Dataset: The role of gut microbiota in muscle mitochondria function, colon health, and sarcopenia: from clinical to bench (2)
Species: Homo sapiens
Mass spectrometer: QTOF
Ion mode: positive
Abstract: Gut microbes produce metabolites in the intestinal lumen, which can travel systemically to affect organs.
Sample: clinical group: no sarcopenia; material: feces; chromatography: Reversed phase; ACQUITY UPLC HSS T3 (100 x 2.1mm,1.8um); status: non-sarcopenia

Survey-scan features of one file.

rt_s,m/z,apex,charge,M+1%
476,422.155,1.4e4,1,16
477,415.211,6.2e3,1,23
477,437.193,5.1e3,1,24
479,440.277,1.6e3,-,-
486,415.211,6.0e3,1,20
486,437.193,3.5e3,1,20
486,432.238,1.2e3,1,30
487,357.279,2.2e3,-,-
487,281.247,1.2e3,1,28
489,440.277,1.9e3,1,23
490,330.337,4.0e4,1,15
492,374.363,8.6e3,1,17
498,785.592,2.3e4,1,36
498,807.574,1.1e4,1,42
498,357.279,4.5e3,1,25
502,420.341,7.7e3,1,36
502,875.694,4.5e3,1,86
502,438.351,3.9e3,1,43
502,419.334,3.4e3,-,-
502,460.334,1.7e3,1,41
504,515.334,1.4e3,1,32
504,297.242,1.8e3,-,-
507,356.352,1.7e3,1,26
507,256.964,1.3e3,-,-
513,319.224,1.7e3,-,-
514,180.979,1.4e3,-,-
518,223.170,2.2e4,1,11
518,245.151,1.2e3,-,-
521,454.293,5.4e3,1,21
521,476.274,1.8e3,1,20
525,501.355,2.0e3,1,29
525,443.352,1.5e3,1,32
526,425.341,1.2e3,-,-
526,496.340,6.8e3,1,26
526,518.321,1.5e3,1,43
532,393.261,1.8e3,1,24
532,353.268,1.2e3,-,-
533,600.416,1.8e3,-,-
540,472.341,1.2e3,1,30
544,427.357,1.2e3,1,32
